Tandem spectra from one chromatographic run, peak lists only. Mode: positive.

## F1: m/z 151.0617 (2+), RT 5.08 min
{"ions": {"55.0299": 2,"67.0298": 1,"79.3624": 1,"82.0405": 3,"94.0406": 6,"110.0353": 15,"151.0616": 100}}

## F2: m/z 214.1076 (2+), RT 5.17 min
{"ions": {"64.4097": 13,"70.6877": 13,"78.8962": 14,"82.4163": 12,"96.2162": 14,"105.0706": 15,"112.0228": 13,"121.7726": 13,"131.5927": 13,"152.0728": 13,"153.4849": 13,"173.0430": 13,"179.0705": 100,"196.0975": 23}}

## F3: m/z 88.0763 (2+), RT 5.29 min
{"ions": {"53.0395": 3,"70.0659": 100,"71.0500": 13,"88.0764": 75}}

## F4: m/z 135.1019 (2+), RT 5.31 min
{"ions": {"72.8890": 18,"73.0656": 100,"79.3709": 18,"79.4543": 14,"79.4826": 16,"79.5106": 16,"82.8757": 14,"82.9384": 17,"83.0576": 17,"86.6267": 17,"86.7518": 15,"86.8289": 15,"95.2052": 14,"154.2099": 15}}

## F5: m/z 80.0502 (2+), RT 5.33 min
{"ions": {"53.0394": 1,"80.0502": 100}}

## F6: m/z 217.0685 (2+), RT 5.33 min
{"ions": {"54.1240": 2,"70.0659": 3,"72.0816": 15,"75.6029": 3,"78.8840": 3,"84.0452": 8,"86.1879": 3,"86.2162": 3,"86.3179": 2,"130.0495": 13,"131.6242": 3,"143.0337": 3,"173.0811": 3,"217.0686": 100}}

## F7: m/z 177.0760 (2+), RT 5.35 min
{"ions": {"55.0188": 3,"57.0344": 61,"61.0293": 3,"69.0343": 100,"71.0136": 5,"71.0500": 13,"73.0293": 10,"79.3340": 4,"81.0343": 9,"96.2123": 4,"99.0445": 40,"117.0551": 22,"149.0231": 4,"159.0655": 12}}

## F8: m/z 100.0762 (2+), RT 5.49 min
{"ions": {"55.0552": 2,"56.0504": 12,"58.0659": 1,"72.0815": 1,"75.9421": 1,"82.0658": 5,"83.0861": 1,"86.6468": 1,"100.0762": 100}}

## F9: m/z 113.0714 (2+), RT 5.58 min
{"ions": {"68.0502": 11,"70.0294": 7,"95.0610": 100,"96.0085": 3,"113.0713": 66}}

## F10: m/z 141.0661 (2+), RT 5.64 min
{"ions": {"55.0189": 10,"70.0299": 4,"76.0301": 3,"79.3677": 3,"81.0457": 3,"82.0296": 5,"82.8871": 3,"95.0613": 9,"99.0560": 13,"99.9407": 3,"100.0402": 11,"123.0560": 12,"124.0396": 100,"141.0660": 75}}

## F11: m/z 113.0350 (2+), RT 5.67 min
{"ions": {"68.0503": 10,"70.0296": 35,"95.0246": 3,"95.0610": 89,"96.0086": 25,"113.0350": 100}}

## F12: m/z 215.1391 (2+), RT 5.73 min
{"ions": {"55.0551": 9,"70.0659": 26,"72.0815": 57,"116.0709": 100,"215.1391": 26}}

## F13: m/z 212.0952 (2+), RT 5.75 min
{"ions": {"58.0660": 4,"59.0500": 1,"72.0815": 4,"88.0763": 1,"90.0921": 3,"123.0113": 3,"124.0872": 2,"166.0979": 1,"168.0686": 1,"170.0923": 1,"212.0952": 100}}

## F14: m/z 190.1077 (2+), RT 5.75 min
{"ions": {"67.0549": 11,"72.0816": 27,"73.0849": 19,"84.0814": 22,"85.0653": 28,"86.0972": 6,"87.1005": 9,"102.0918": 29,"116.0715": 6,"144.1019": 100,"144.1378": 15,"148.0969": 14,"172.0972": 13,"190.1084": 21}}

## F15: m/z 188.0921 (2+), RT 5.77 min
{"ions": {"56.0504": 6,"68.0505": 6,"84.0451": 32,"86.0607": 3,"96.0814": 16,"124.0759": 8,"126.0554": 3,"128.0709": 3,"129.0548": 3,"130.0864": 3,"142.0866": 9,"170.0812": 100,"170.1173": 7,"188.0912": 21}}

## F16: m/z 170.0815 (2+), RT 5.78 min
{"ions": {"56.0504": 4,"68.0502": 4,"70.0660": 15,"77.9414": 2,"79.0550": 4,"84.0452": 8,"96.0814": 10,"106.0655": 6,"108.0816": 2,"124.0761": 19,"128.0710": 2,"142.0863": 15,"152.0706": 4,"170.0811": 100}}

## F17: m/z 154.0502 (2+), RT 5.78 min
{"ions": {"67.0425": 1,"70.0296": 3,"78.0344": 1,"80.0502": 1,"82.0658": 1,"85.3083": 1,"96.0087": 3,"96.0449": 1,"108.0447": 4,"110.0604": 5,"113.0349": 27,"126.0552": 7,"136.0395": 2,"154.0499": 100}}

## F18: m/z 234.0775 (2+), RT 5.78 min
{"ions": {"74.0607": 12,"75.0641": 3,"78.7546": 3,"82.2900": 3,"104.0714": 7,"112.0737": 15,"144.9931": 65,"152.6680": 3,"188.1286": 3,"188.1469": 3,"198.1129": 5,"216.1233": 11,"217.1074": 3,"234.0774": 100}}

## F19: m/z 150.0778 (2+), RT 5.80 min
{"ions": {"70.0659": 4,"79.3123": 1,"82.0405": 1,"88.0762": 2,"92.0249": 3,"94.0659": 1,"104.0530": 1,"106.0402": 2,"108.0562": 2,"109.0517": 3,"114.0910": 2,"132.1022": 7,"133.0511": 24,"150.0777": 100}}

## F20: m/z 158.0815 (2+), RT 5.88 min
{"ions": {"56.0503": 3,"57.0343": 3,"70.0659": 100,"74.0607": 7,"75.9156": 3,"82.0658": 4,"84.0815": 3,"98.0605": 36,"112.0761": 94,"112.1122": 4,"116.0709": 23,"117.0746": 2,"140.0705": 41,"158.0812": 86}}

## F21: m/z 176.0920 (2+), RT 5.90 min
{"ions": {"56.0504": 26,"57.0344": 14,"74.0608": 47,"84.0453": 7,"87.0447": 7,"102.0554": 49,"116.0711": 8,"120.0658": 100,"130.0870": 8,"158.0810": 14,"176.0917": 10}}

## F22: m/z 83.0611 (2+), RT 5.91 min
{"ions": {"57.8063": 10,"61.6721": 10,"70.6931": 10,"72.2614": 10,"75.4228": 12,"77.9384": 17,"78.6996": 16,"78.9016": 15,"78.9320": 14,"83.0611": 100,"85.9900": 13,"86.2452": 12,"86.3569": 12,"96.2226": 10}}

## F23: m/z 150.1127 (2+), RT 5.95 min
{"ions": {"70.0659": 16,"88.0764": 11,"106.0867": 2,"109.0516": 1,"114.0917": 4,"132.1021": 27,"133.0510": 7,"150.1126": 100}}

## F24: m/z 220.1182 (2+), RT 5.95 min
{"ions": {"70.0296": 11,"72.0452": 7,"72.0813": 14,"73.0849": 11,"85.0655": 7,"86.0972": 7,"90.0556": 100,"98.0243": 7,"103.0759": 9,"116.0346": 13,"124.0760": 4,"184.0970": 33,"202.1077": 49,"220.1178": 82}}

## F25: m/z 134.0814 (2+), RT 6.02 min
{"ions": {"74.0608": 32,"76.0112": 9,"77.9460": 7,"79.3553": 9,"79.4133": 8,"82.9149": 9,"86.7251": 8,"86.7970": 8,"88.0222": 42,"92.0713": 28,"95.2611": 8,"99.9516": 8,"107.8820": 9,"116.0710": 100}}

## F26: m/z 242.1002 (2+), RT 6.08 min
{"ions": {"77.9398": 1,"78.7726": 1,"82.2503": 1,"82.3066": 1,"82.3132": 1,"86.0967": 1,"94.4856": 1,"112.0371": 5,"152.0621": 1,"153.0524": 5,"165.0710": 1,"167.0854": 8,"224.0905": 5,"242.0999": 100}}

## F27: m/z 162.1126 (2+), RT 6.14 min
{"ions": {"56.0503": 51,"58.0659": 55,"74.0245": 20,"74.0608": 33,"84.0451": 13,"85.0291": 8,"85.9296": 3,"86.0326": 2,"86.0605": 3,"100.0761": 3,"102.0554": 100,"116.1073": 98,"145.0499": 4,"162.1124": 45}}

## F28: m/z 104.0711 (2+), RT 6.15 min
{"ions": {"58.0662": 15,"58.9385": 9,"74.0609": 17,"77.6964": 9,"77.9476": 15,"78.1022": 9,"78.3957": 8,"85.8398": 10,"86.0606": 100,"86.3692": 11,"87.1006": 20,"93.8214": 9,"96.2329": 9,"104.0712": 45}}

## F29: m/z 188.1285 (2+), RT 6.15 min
{"ions": {"55.0551": 14,"56.0504": 8,"68.0503": 11,"84.0450": 39,"88.0763": 11,"96.0812": 14,"101.0602": 10,"111.0444": 7,"124.0757": 6,"128.0707": 14,"142.0861": 7,"170.0812": 100,"170.1171": 20,"188.1281": 61}}

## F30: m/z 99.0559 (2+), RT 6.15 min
{"ions": {"81.0454": 100,"99.0559": 13}}

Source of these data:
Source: Homo sapiens
MS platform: Thermo Q Exactive HF hybrid Orbitrap
Study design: Global polar stool metabolomics in children at high risk of peanut allergy, comparing those who developed peanut allergy with those who stayed tolerant. Stool was sampled in infancy and again in mid-childhood from the same children.
Run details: material: feces; clinical group: not peanut allergic (tolerant); time: infancy; allergic infant: Tolerant infant; chromatography: HILIC; SeQuant ZIC-pHILIC (150 x 2.1 mm,5um)
Data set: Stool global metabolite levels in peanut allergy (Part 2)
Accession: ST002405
